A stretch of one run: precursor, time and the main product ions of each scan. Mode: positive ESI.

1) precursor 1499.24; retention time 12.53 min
++++ (over 60%)	1125.8270 1126.6826
+++ (25 to 60%)	1467.4396
++ (5 to 25%)	755.8594 764.1426 765.3172 1041.7834 1147.8499 1262.9082 1304.6292 1399.4341 1426.9841 1482.0435

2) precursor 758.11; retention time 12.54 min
++++ (over 60%)	305.1804 579.3720
+++ (25 to 60%)	331.2549
++ (5 to 25%)	239.1632 257.1249 307.2322 333.2656 469.3254 487.3102 561.3844 723.3443 741.3231
+ (up to 5%)	213.0860 231.1591 467.2379

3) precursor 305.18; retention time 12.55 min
++++ (over 60%)	157.0983 171.1287 213.0697 231.1709
+++ (25 to 60%)	90.8893 93.0253 105.1410 107.0393 119.0090 121.0838 129.0527 131.0321 133.0433 145.0619 146.9917 149.0013 161.0948 189.0269
++ (5 to 25%)	95.0896 135.0565 143.0695 158.9880

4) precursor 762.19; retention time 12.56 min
++++ (over 60%)	333.2134 581.3226
+++ (25 to 60%)	305.1207 582.3431
++ (5 to 25%)	306.1877 334.2233 335.2592 471.3137 489.2935 490.3437 563.3790 564.3826 725.3294 726.3658 743.1101
+ (up to 5%)	241.1625 331.1301

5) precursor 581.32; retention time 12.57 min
++++ (over 60%)	489.3102 563.3025
+++ (25 to 60%)	333.1443 471.3553 490.3773 507.3853 564.4586
++ (5 to 25%)	213.0590 231.1833 239.1386 241.1578 243.2281 255.3153 259.2026 305.2653 307.2637 309.2683 331.2432 335.1865 365.3696 443.4845 472.5136

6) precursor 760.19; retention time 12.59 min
++++ (over 60%)	305.1531 333.2216 581.3818
+++ (25 to 60%)	579.3940 580.5510
++ (5 to 25%)	231.1373 241.2716 306.2929 307.3264 331.1534 332.1729 335.3306 471.4553 489.4280 561.3591 563.4880 723.3138 724.2708 725.3894 743.1315
+ (up to 5%)	562.4252 740.7997

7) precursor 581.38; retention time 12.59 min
++++ (over 60%)	489.4366 563.4979
+++ (25 to 60%)	333.2338
++ (5 to 25%)	211.1034 213.1832 229.1859 231.1996 239.1460 241.2026 257.1510 259.1832 277.3201 305.2160 331.3138 335.2792 349.2885 375.2964 471.2902 488.5303 497.2879 507.3244 562.3190

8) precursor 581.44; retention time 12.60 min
++++ (over 60%)	563.3632
+++ (25 to 60%)	489.3520
++ (5 to 25%)	213.0825 229.1876 231.2062 239.1449 241.2392 243.1959 259.1807 305.0890 307.2064 331.2403 333.2545 335.2465 379.2897 453.3052 471.3124 488.3683 490.3895 507.4118 562.3371 564.4460

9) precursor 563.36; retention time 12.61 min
++++ (over 60%)	471.3181 489.3203
+++ (25 to 60%)	507.2778 545.3818
++ (5 to 25%)	237.2381 241.2304 277.3363 291.1839 305.2589 331.3786 334.9193 387.3046 401.3368 415.1566 453.3354 470.4281 472.4503 479.2445 488.3687 490.3221 508.3774 521.3535

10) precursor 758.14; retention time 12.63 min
++++ (over 60%)	305.2603 579.3943
+++ (25 to 60%)	331.2228
++ (5 to 25%)	307.2730 469.4593 487.2836 561.3455 723.4295 741.2335
+ (up to 5%)	257.1868 333.2777 467.2651

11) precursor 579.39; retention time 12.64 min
++++ (over 60%)	305.1191 487.2728 561.3523
+++ (25 to 60%)	257.0783 469.3312 505.4156
++ (5 to 25%)	213.2611 229.1400 231.1607 238.9788 241.1764 255.2150 261.1342 277.2602 331.2452 333.3060 349.2235 361.2208 389.3461 397.3191 427.2562 443.3143

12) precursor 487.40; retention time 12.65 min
++++ (over 60%)	469.4404
+++ (25 to 60%)	305.2313
++ (5 to 25%)	178.0563 201.1224 239.2257 299.3129 311.0050 348.2547 371.1151 373.3725 380.3711 394.3181 395.1096 413.2210 417.2422 431.4622 443.4022 445.3819 460.3078 468.2611 470.4195 473.1783

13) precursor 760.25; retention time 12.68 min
++++ (over 60%)	305.1825 333.2306 581.3619
+++ (25 to 60%)	306.2197 331.1852 579.3632 580.3645
++ (5 to 25%)	231.0457 241.1042 257.2375 307.2111 332.3325 335.2442 471.4043 489.4435 561.4095 562.3668 563.4041 723.3266 724.3781 725.3021 741.2779

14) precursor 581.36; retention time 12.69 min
++++ (over 60%)	489.4294 562.4056 563.5038
+++ (25 to 60%)	241.1361 305.2825 333.2885 488.3108
++ (5 to 25%)	213.1927 231.1728 243.2536 255.0215 257.2297 259.0140 279.2144 293.2887 307.2062 332.2324 335.3306 374.2637 375.2200 471.3549 507.5444

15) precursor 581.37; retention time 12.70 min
++++ (over 60%)	563.3267
+++ (25 to 60%)	333.1981 489.3481
++ (5 to 25%)	213.0621 215.1871 229.1501 231.2081 239.1100 241.1349 257.2344 259.1467 305.2261 306.2112 307.2323 331.2512 335.2404 471.3558 488.4912 490.3146 507.3954 562.3253 564.4634

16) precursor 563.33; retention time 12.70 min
++++ (over 60%)	471.3379 489.3914
+++ (25 to 60%)	488.4196 507.3632 545.4011
++ (5 to 25%)	239.1999 305.2054 319.2571 331.3270 337.3459 351.4085 375.2571 391.4277 452.4827 470.4459 472.2659 479.2545 490.3682 503.5370 506.3777 508.2124 544.3947

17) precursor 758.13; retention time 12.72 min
++++ (over 60%)	305.2097 579.3515
+++ (25 to 60%)	331.1290 723.3606
++ (5 to 25%)	239.1386 257.2698 307.1951 469.3938 487.2907 561.2757 741.1697
+ (up to 5%)	231.2141 333.3056 467.2194

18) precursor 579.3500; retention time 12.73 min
++++ (over 60%)	305.1940 487.4072 561.3813
+++ (25 to 60%)	331.2529 333.2038 469.4572 505.4713
++ (5 to 25%)	211.1259 213.1441 229.1461 231.1352 239.1894 255.1994 257.0992 307.2784 347.0282 385.2211 391.4274 445.2938 451.3488 495.4700 509.4947

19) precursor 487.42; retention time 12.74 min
++++ (over 60%)	469.3117
+++ (25 to 60%)	360.0935 443.3244
++ (5 to 25%)	255.2563 271.0458 275.1910 293.2548 298.2590 375.3247 376.1707 377.3538 389.1111 391.0965 394.3330 399.3177 403.2064 411.3379 419.2038 427.4778 445.2105 451.3441 470.0837

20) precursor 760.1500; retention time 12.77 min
++++ (over 60%)	305.1904 579.3752
+++ (25 to 60%)	331.1703 580.4156 581.4863
++ (5 to 25%)	239.0209 257.1881 306.1939 307.1919 332.1684 333.1759 469.2966 487.3430 488.3442 561.3795 562.3780 563.4873 723.3708 724.3522 725.5029 741.0677 742.1676

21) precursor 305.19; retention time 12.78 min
++++ (over 60%)	213.1308 231.1599
+++ (25 to 60%)	90.9392 92.8626 104.9272 119.0367 121.0809 128.8973 131.0458 133.0518 147.0689 156.9769 171.0409 189.0347
++ (5 to 25%)	95.0193 107.1010 135.0169 143.0211 149.0356 161.1450 185.1290 203.1315

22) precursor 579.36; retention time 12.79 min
++++ (over 60%)	305.1334 561.3552
+++ (25 to 60%)	487.3185
++ (5 to 25%)	211.0387 213.1529 215.1562 227.1335 229.1751 231.0737 239.1842 241.2513 255.1027 257.1349 303.1975 307.2686 331.1846 333.2604 469.3918 470.5469 488.3162 505.3199 562.4173

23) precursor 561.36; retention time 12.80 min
++++ (over 60%)	469.3517 487.2944
+++ (25 to 60%)	505.4302
++ (5 to 25%)	235.2383 291.3068 305.2562 331.0312 333.2121 345.2100 357.2915 361.1259 365.2354 381.2057 389.2729 405.3079 427.4491 441.4040 445.3291 451.2534 470.4403 488.3409 543.4252

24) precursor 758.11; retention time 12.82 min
++++ (over 60%)	305.1734 579.4346
+++ (25 to 60%)	331.2592 723.3954
++ (5 to 25%)	257.1893 307.3386 469.4144 487.4460 561.3781 741.3243
+ (up to 5%)	239.2212 333.3513 467.1844

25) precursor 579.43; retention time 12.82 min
++++ (over 60%)	305.1107 487.3571 561.4402
+++ (25 to 60%)	331.2271 333.3551 469.3220
++ (5 to 25%)	185.0813 209.0330 213.1236 229.2101 231.1403 239.1559 255.1410 257.2027 307.2291 321.1205 329.0327 347.3573 349.3365 351.2838 443.2463 505.3680

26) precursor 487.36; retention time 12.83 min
++++ (over 60%)	469.2612
+++ (25 to 60%)	443.4755
++ (5 to 25%)	213.1547 237.2924 253.1049 259.1699 267.2465 285.0433 291.0561 292.1462 305.1510 321.1749 333.2213 334.2745 355.1442 359.1395 360.2556 361.1921 372.3535 375.2206 413.2783 451.4031

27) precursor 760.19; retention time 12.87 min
++++ (over 60%)	305.1530 579.3688 580.3922
+++ (25 to 60%)	306.1372 331.1874 723.3016
++ (5 to 25%)	239.1364 257.1495 307.1428 332.2118 333.2627 469.2913 487.3397 488.3459 561.3279 562.2867 581.3391 724.3389 741.3041 742.3149
+ (up to 5%)	231.1327 740.5009

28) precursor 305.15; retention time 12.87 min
++++ (over 60%)	147.0481 213.1721 231.0923
+++ (25 to 60%)	91.0586 95.0168 104.9719 119.0484 121.0239 128.9911 132.9540 135.0609 142.9935 144.9942 157.0079 161.1490 171.0900 189.0968
++ (5 to 25%)	93.0677 107.0319 108.9579 203.0854 232.0844

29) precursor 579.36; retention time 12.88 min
++++ (over 60%)	305.1727 561.2980
+++ (25 to 60%)	469.4029 487.3087
++ (5 to 25%)	211.1197 213.2137 215.1605 229.1581 231.1901 237.1242 239.1192 241.2128 255.0757 257.1774 303.1729 307.1789 331.2300 333.2936 451.3038 488.4185 505.3940 562.4337

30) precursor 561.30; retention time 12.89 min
++++ (over 60%)	469.3557 487.2937 505.3646
++ (5 to 25%)	237.2074 249.2450 291.1108 303.1531 305.0913 321.2424 331.1359 343.3085 347.3671 363.2900 385.2895 399.2906 427.4164 445.2215 470.5004 488.3650 506.3082 533.2904 543.3220

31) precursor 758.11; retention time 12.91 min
++++ (over 60%)	305.1486 579.3736
+++ (25 to 60%)	331.1858 723.2939
++ (5 to 25%)	307.2012 469.3972 487.3137 561.3481
+ (up to 5%)	231.1207 239.1013 257.1370 333.2679 741.3848

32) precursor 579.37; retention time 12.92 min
++++ (over 60%)	487.4157 561.2797
+++ (25 to 60%)	305.1951 331.2453 469.4424 505.4376
++ (5 to 25%)	213.1925 229.1434 231.1745 239.1346 255.1980 257.1502 303.0922 307.3199 347.2723 349.1143 361.3575 387.2413 405.1392 459.3991 523.3878 537.5883

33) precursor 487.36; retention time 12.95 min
++++ (over 60%)	305.2434 360.0898 469.4134
+++ (25 to 60%)	331.2295 359.1013 443.4920
++ (5 to 25%)	166.1129 285.1115 291.2183 292.1558 309.1024 311.2224 325.3286 334.9827 375.0880 376.7064 413.3875 431.4445 440.1044 442.3338 451.4182 470.3405

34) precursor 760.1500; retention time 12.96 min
++++ (over 60%)	305.1915 579.3555
+++ (25 to 60%)	331.2236 580.3902 581.4683
++ (5 to 25%)	231.2153 257.2429 306.2701 307.2643 332.2838 333.2234 487.3948 561.3428 562.3312 723.3160 724.2736 741.1552 742.2569
+ (up to 5%)	469.3463 488.5230 563.4918 740.4717

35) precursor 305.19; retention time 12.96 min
++++ (over 60%)	213.0522 231.2465
+++ (25 to 60%)	93.0142 119.0444 129.0430 132.9425 143.1050 144.9037 147.0262 157.1006 161.0107 171.0815 189.1511
++ (5 to 25%)	91.0061 105.0239 107.0314 121.0788 131.0476 135.0916 149.0592 159.0877 203.1505

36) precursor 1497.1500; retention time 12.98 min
++++ (over 60%)	1124.6288 1126.5962 1354.8215
+++ (25 to 60%)	750.3740 752.7558 753.5439 766.4847 998.1056 1125.5543 1258.5776 1301.4781 1413.6423 1459.6620 1462.8445
++ (5 to 25%)	675.1385 689.6411 987.6450 1078.6062 1338.6533 1363.8864 1441.8113 1477.8633

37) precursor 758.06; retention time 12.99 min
++++ (over 60%)	305.1794 579.3675
+++ (25 to 60%)	331.2414
++ (5 to 25%)	239.1860 257.2333 307.2903 333.2883 469.3810 487.3817 561.3276 723.3828 741.1331
+ (up to 5%)	231.1696 467.2366

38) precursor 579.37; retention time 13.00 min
++++ (over 60%)	305.2206 487.3754 561.3345
+++ (25 to 60%)	331.2526 469.3710 505.3415
++ (5 to 25%)	213.1962 229.1060 237.2072 239.1296 255.1950 257.2718 263.1342 281.2091 293.1768 319.2767 333.2776 349.3824 377.4628 463.5107 481.4003 551.4146

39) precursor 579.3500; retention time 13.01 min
++++ (over 60%)	305.2488 561.3603
+++ (25 to 60%)	469.2618 487.3395
++ (5 to 25%)	211.1289 213.1378 215.0589 229.1811 231.1307 239.2364 241.1958 255.1974 257.1441 303.1194 307.3583 329.1982 331.2180 333.3041 488.4257 495.3111 505.2864 562.3560

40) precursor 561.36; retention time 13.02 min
++++ (over 60%)	469.3061 487.3611
+++ (25 to 60%)	505.3214
++ (5 to 25%)	257.1373 263.3070 295.2635 305.2375 347.3810 363.4227 371.1068 373.4144 385.4503 389.4520 399.4634 427.4136 451.2559 459.4378 470.3334 477.4661 488.2907 506.3648 543.1152

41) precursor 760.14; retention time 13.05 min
++++ (over 60%)	305.2000 579.3409
+++ (25 to 60%)	331.1624 580.3596 723.3177
++ (5 to 25%)	239.1865 306.1870 307.2198 332.2027 333.1990 487.3823 488.2745 561.3299 562.3795 581.3865 724.3350 741.0266 742.3146
+ (up to 5%)	231.2276 257.1429 469.2300

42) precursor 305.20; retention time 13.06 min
++++ (over 60%)	146.9906 157.0338 213.1649 231.1383
+++ (25 to 60%)	91.0313 93.0746 104.9875 107.0607 119.0089 120.9851 129.0419 131.0432 133.0739 135.0782 143.0328 145.1220 171.0815 189.1485
++ (5 to 25%)	94.9935 149.1020 159.0105 174.9420

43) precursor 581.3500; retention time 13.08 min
++++ (over 60%)	563.3744
+++ (25 to 60%)	305.1723 488.3242 489.3469 562.3250
++ (5 to 25%)	213.1186 239.2408 241.1853 257.1161 259.2025 306.2089 307.1711 331.1708 332.1982 333.3162 335.2374 470.3352 471.3514 490.3725 506.4423 507.4157 564.4898

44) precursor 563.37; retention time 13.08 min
++++ (over 60%)	471.4111 488.4194 489.4684
+++ (25 to 60%)	453.2638 470.4821 487.7320 506.3398 507.3268 544.4128
++ (5 to 25%)	237.1836 239.1669 265.1612 277.1049 305.1862 315.2481 333.2424 337.2913 389.2397 405.2985 490.4153 508.5125 545.4315

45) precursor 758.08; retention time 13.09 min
++++ (over 60%)	305.1729 579.3060
+++ (25 to 60%)	331.2010 723.4217
++ (5 to 25%)	239.1198 257.1808 307.2876 469.4072 487.3992 561.3305 741.1223
+ (up to 5%)	231.1870 333.2011

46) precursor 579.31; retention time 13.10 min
++++ (over 60%)	561.3395
+++ (25 to 60%)	305.2017 469.3388 487.3541 505.2774
++ (5 to 25%)	197.1612 213.2140 215.0906 227.2039 229.1497 231.1906 237.1657 239.0487 257.1481 307.1725 331.2946 333.3532 335.3254 359.3530 443.2857 445.3456 551.4272

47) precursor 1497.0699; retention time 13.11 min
++++ (over 60%)	1123.8931
+++ (25 to 60%)	1376.8813
++ (5 to 25%)	623.3362 752.7242 754.9341 899.4836 972.8076 976.5183 1125.2065 1159.6501 1166.8882 1210.6866 1217.5400 1218.8635 1269.6184 1301.3718 1316.9426 1319.7931 1340.5135 1403.9263 1438.4000 1479.4240

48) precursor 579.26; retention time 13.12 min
++++ (over 60%)	305.2062 487.3145 561.3875
+++ (25 to 60%)	331.1824
++ (5 to 25%)	211.1458 213.1147 215.0519 231.2015 239.1443 255.1449 257.2171 303.2909 307.1199 333.2537 377.3598 403.4705 459.4577 469.2546 488.3605 505.4231 551.2470 562.4433

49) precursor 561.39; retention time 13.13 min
++++ (over 60%)	487.4069
+++ (25 to 60%)	469.3125 505.4389
++ (5 to 25%)	237.1089 251.0480 265.2904 307.2340 331.2090 337.2312 347.2811 373.2908 385.3939 389.2090 401.3611 441.3340 443.4819 445.4243 451.3723 459.4764 463.3401 542.9639 543.6096

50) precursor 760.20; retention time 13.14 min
++++ (over 60%)	305.1669 579.3273
+++ (25 to 60%)	306.2043 331.1675 580.3356 723.3625
++ (5 to 25%)	231.1012 307.2743 332.2174 333.2336 469.3036 487.2984 488.4177 561.3687 562.4035 581.3630 724.3991 740.4980 741.2784 742.2193
+ (up to 5%)	239.1428 705.3040

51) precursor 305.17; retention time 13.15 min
++++ (over 60%)	171.0673 213.1345 231.1098
+++ (25 to 60%)	91.0039 93.0159 105.0001 119.0141 121.0756 129.0070 131.0471 133.0733 145.0777 147.0480 149.1588 157.0810 161.0371 189.1190
++ (5 to 25%)	106.9362 117.0130 143.0489 173.0706 232.1561

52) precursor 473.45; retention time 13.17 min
++++ (over 60%)	305.2651 455.3470
+++ (25 to 60%)	203.0161 380.3297 385.3413 429.3977 454.4441
++ (5 to 25%)	275.1229 285.2084 288.8331 317.2131 323.2333 326.2148 348.3979 352.1537 354.1392 381.3508 390.2054 394.1393 412.2729 413.2761 437.1938

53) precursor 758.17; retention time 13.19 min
++++ (over 60%)	305.2205 579.3571
+++ (25 to 60%)	331.2404 723.3338
++ (5 to 25%)	239.2099 257.1359 307.2390 333.2476 469.3339 487.4347 561.3998 741.0758
+ (up to 5%)	231.1068 705.3340

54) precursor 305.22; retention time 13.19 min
++++ (over 60%)	146.9712 170.9421 213.1721 231.1683
+++ (25 to 60%)	90.9177 92.9728 105.0600 106.9439 119.0514 121.0839 128.9706 131.0733 132.9750 135.0914 145.0842 149.1080 156.9969 161.0094 189.1419
++ (5 to 25%)	117.0785 143.0617 203.1750

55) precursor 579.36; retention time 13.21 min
++++ (over 60%)	305.1846 561.3340
+++ (25 to 60%)	469.3108 487.3257
++ (5 to 25%)	213.1719 215.1116 231.2478 239.1535 241.2379 255.1038 257.1060 307.2077 309.2239 329.1974 331.1385 333.2808 459.3049 488.4289 505.3156 537.2529 551.4324 562.4036

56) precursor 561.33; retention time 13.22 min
++++ (over 60%)	487.3484
+++ (25 to 60%)	469.4363 505.3670
++ (5 to 25%)	168.9399 211.2495 239.1712 289.2095 297.3053 305.1432 331.3735 357.2027 359.2850 371.1137 399.3074 403.2766 441.2539 445.4034 451.3319 459.3888 470.4409 525.2831 543.3410

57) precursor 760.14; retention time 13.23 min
++++ (over 60%)	305.2010 579.3477
+++ (25 to 60%)	331.1935 580.3550
++ (5 to 25%)	257.1788 306.1748 307.1671 332.2424 333.1923 467.3060 469.2867 487.3365 488.4083 561.3701 562.3118 723.3443 724.3332 741.1685
+ (up to 5%)	231.1367 239.0829 581.4470 742.2336

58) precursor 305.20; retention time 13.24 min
++++ (over 60%)	128.9696 132.9663 146.9467 213.1359 231.0858
+++ (25 to 60%)	91.0320 93.0058 104.9867 107.0061 119.0194 121.0451 131.0725 135.0281 145.0977 156.9547 159.1470 161.1128 171.0907 189.0314 203.0560
++ (5 to 25%)	185.1056 186.8878

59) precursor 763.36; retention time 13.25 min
++++ (over 60%)	489.2345
++ (5 to 25%)	335.2571 490.1833 515.2379 516.3365 565.4630 583.4600 584.5497
+ (up to 5%)	582.4792

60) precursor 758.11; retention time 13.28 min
++++ (over 60%)	305.1620 579.3618
+++ (25 to 60%)	331.2656
++ (5 to 25%)	239.1337 307.1419 469.3458 487.4409 561.3132 723.3007 741.3784
+ (up to 5%)	231.1745 257.0989 333.1967 467.2825

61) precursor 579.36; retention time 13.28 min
++++ (over 60%)	305.2432 487.3757 561.4166
+++ (25 to 60%)	229.1006 239.1345 307.2816 331.3223 391.4292 469.2056 505.3776
++ (5 to 25%)	213.1108 215.0710 257.1540 277.1260 293.2241 309.2891 319.1717 359.3047 365.0686 409.3856 443.3328 459.3238

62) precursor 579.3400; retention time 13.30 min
++++ (over 60%)	305.2300 561.3467
+++ (25 to 60%)	469.3549 487.3069
++ (5 to 25%)	211.1536 213.1364 215.2023 229.1321 231.1085 239.0894 241.1353 255.2472 257.1409 293.0438 307.2976 329.2050 331.2108 333.2976 451.3706 488.3913 505.4515 562.4031

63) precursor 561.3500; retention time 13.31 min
++++ (over 60%)	469.3781 487.3603
++ (5 to 25%)	241.2294 265.0133 277.0108 280.9915 317.2346 333.2951 348.7136 359.2332 375.4031 385.3738 387.2925 421.1948 445.4274 451.5469 470.3389 477.3137 505.5407 506.3659 543.2945 544.7254

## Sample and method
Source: Ostreococcus marinus
MS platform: LTQ XL
Study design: Total lipid extracts of five marine eukaryotic phytoplankton cultures were profiled by intact polar lipid mass spectrometry in positive mode. The design compares lipid profiles across different phytoplankton species, with one Pelagomonas culture grown without iron.
Preparation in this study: Total lipid extracts of phytoplankton cultures analysed by LC-MS on an LTQ XL in positive ion mode.
Method: LTQ XL, positive mode
Extract: total lipid extract
Data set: Eukaryotic marine phytoplankton cultures total lipid extracts positive mode
Keywords: intact polar lipids, eukaryotic marine phytoplankton, phytoplankton cultures, lipids
